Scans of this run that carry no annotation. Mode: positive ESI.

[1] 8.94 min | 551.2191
strong (>30%): 140.9648 155.0679 172.1178 183.1029 279.1248 296.2892 298.3490 311.2926 369.2225 383.2237 481.2622 481.3130 515.2686 544.5325

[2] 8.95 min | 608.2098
strong (>30%): 135.0021 158.9657 237.1020 300.0320 317.0539 333.0699 335.0676 564.2756 565.2719 566.2683
medium (5-30%): 301.0200 350.2700 516.5114 605.4276

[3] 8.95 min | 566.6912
strong (>30%): 158.9647 226.9529 563.3811
medium (5-30%): 196.8049 227.1446 285.0747 298.2758 325.3376 358.0154 523.8651 528.4760 532.8729 533.3463 546.3309

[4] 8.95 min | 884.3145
strong (>30%): 145.0872 200.9504 302.1731 310.1518 392.1725 403.2435 495.2980 601.3484 664.4028 712.4708 713.4787 775.5175 824.5892 882.5938

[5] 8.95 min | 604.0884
strong (>30%): 299.0322 315.0580 317.0496 333.0631 334.0699 335.0632 521.2057 563.2715
medium (5-30%): 163.1153 191.0622 261.9984 451.1358 565.2569 602.4861

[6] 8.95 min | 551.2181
strong (>30%): 113.8645 129.9912 158.9532 240.1458 265.9532 298.3456 313.1584 369.2021 436.1829 501.9377 518.3494 545.2383 548.8739 549.3403

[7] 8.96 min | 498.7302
strong (>30%): 158.9634 226.9499
medium (5-30%): 111.0281 128.1363 132.0848 172.9830 175.1388 184.9387 233.0588 257.9902 279.1013 413.4548 429.8876 473.5545

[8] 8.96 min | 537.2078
strong (>30%): 108.0784 129.9864 145.0224 158.9657 197.9756 214.1206 227.1326 254.2445 266.9311 273.0529 282.2823 515.3315 535.3028 535.4719

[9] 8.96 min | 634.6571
strong (>30%): 121.0636 158.9641 226.9518 275.8721 357.1761 506.3349 530.3705 580.2428
medium (5-30%): 104.0001 156.1453 228.9548 418.2847 531.3846 604.7256

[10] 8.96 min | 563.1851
strong (>30%): 158.9625 190.1664 226.9496 283.2797 310.3086 315.0526 366.1082 444.2632 469.7595 485.3733 499.1813 532.3263 532.8408 561.3951

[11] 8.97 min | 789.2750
strong (>30%): 189.0899 208.1062 215.0751 226.9519 233.0803 261.0745 279.0850 297.0942 505.2735 617.4053 677.4179 729.5214 786.5712 787.5901

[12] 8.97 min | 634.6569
strong (>30%): 226.9494 283.2618
medium (5-30%): 158.9646 316.3215 357.1678 373.0249 450.2855 474.3172 475.3179 562.3224 598.3737 598.4077 631.4323 632.4428

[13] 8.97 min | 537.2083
strong (>30%): 129.9854 130.9866 249.1886 298.3313 308.7917 321.1860 455.0323 469.3358 491.7289 533.8508 534.3544 534.4442 535.2723 535.4891

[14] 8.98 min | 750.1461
strong (>30%): 226.9516 709.3781 710.3786 711.3822
medium (5-30%): 158.9625 165.0551 184.7921 451.1517 487.2024 653.3196 693.3382 694.3595 712.3694 746.5305

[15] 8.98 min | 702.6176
strong (>30%): 158.9631 226.9510
medium (5-30%): 115.0546 190.1251 227.9526 265.9699 276.1658 279.0874 286.1454 362.9307 364.8822 669.4805 670.9462 699.4683

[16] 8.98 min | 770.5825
strong (>30%): 158.9622 226.9524 227.9547 362.9406
medium (5-30%): 182.9785 187.1208 230.9333 242.1635 242.9322 329.2472 362.9256 363.9378 742.3640 767.6395

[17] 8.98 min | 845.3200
strong (>30%): 158.9653 216.8343 226.9527 243.9373 261.0724 370.4463 499.3004 507.1271 561.3128 561.3492 673.4579 785.5941 842.6661 843.6266

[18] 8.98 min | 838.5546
strong (>30%): 226.9527 362.9253
medium (5-30%): 149.0402 149.0937 158.9664 176.1354 227.9621 265.9707 343.2166 347.9747 430.9142 465.2915 465.8970 834.4837

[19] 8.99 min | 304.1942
strong (>30%): 212.2373 213.2354
medium (5-30%): 173.1160 238.7746 258.1142 263.1523 289.1646 290.1774
weak (<5%): 156.9541

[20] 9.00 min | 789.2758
strong (>30%): 158.9632 215.0751 217.0882 226.9520 233.0827 243.9410 251.0850 279.0849 297.0927 353.1552 561.3252 617.4045 729.5319 786.5880

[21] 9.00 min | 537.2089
strong (>30%): 129.9857 172.8595 184.1082 215.0822 226.9511 282.2782 294.1508 330.7618 369.2002 371.1627 416.4335 514.0026 534.3196 535.3975

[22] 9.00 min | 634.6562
strong (>30%): 158.9639 226.9516
medium (5-30%): 113.0650 146.0978 171.8562 216.9234 227.9516 349.2826 412.1718 522.3068 564.3296 598.2516 631.4386 632.9532

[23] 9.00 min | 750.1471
strong (>30%): 709.3774 710.3873 711.3800
medium (5-30%): 226.9473 333.0611 360.1150 388.3590 566.0661 653.3094 685.4288 693.3367 695.3478 709.5256 712.3696

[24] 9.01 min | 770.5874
strong (>30%): 158.9617 179.0023 226.9516 362.9104
medium (5-30%): 108.0765 179.9995 190.1576 210.0824 227.9486 238.9592 289.0732 294.9331 321.8638 507.1444

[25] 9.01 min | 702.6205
strong (>30%): 158.9627 226.9510
medium (5-30%): 190.1274 266.9628 322.1469 362.9494 417.3072 446.3072 474.6929 632.4976 669.4780 678.7426 700.4316 700.4684

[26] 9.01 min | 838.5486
strong (>30%): 158.9647 226.9517 362.9242
medium (5-30%): 107.9726 159.9706 225.0432 244.0999 285.1041 359.9942 363.9207 364.9352 421.2562 431.9191 754.7406

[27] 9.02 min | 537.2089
strong (>30%): 135.0127 158.9002 369.1978 409.1876 429.2847 467.8238 477.9687 482.7058 497.0972 512.3080 518.2942 534.3433 535.3144 535.3510

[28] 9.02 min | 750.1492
strong (>30%): 709.3787 710.3870 711.3843
medium (5-30%): 158.9603 226.9528 333.0684 431.1176 449.1461 473.1424 634.6826 693.3315 694.3434 712.3713 713.3877

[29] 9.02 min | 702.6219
strong (>30%): 158.9634 226.9519
medium (5-30%): 129.9931 163.0871 286.1431 304.1648 323.1724 362.9237 401.3028 430.9068 431.2483 505.3224 669.4730 669.9941

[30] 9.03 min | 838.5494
strong (>30%): 158.9655 226.9525
medium (5-30%): 145.9585 173.0782 178.1593 184.9790 186.1230 252.8699 294.9359 362.9296 371.1555 469.2196 614.3112 660.8035

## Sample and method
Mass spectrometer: maXis
Study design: Spectral library of NIH Natural Product Library compounds, each acquired as a single pure compound at 10 µM in methanol by LC-MS/MS. There is no biological comparison; the runs serve as reference spectra.
Preparation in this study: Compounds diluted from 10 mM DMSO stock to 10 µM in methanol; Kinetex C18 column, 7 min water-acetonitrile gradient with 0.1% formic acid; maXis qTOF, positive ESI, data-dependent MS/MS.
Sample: method: Bruker maXis qTOF, positive ESI, C18 reversed phase LC-MS/MS; run type: standard
Study: NIH Natural Products Library
MassIVE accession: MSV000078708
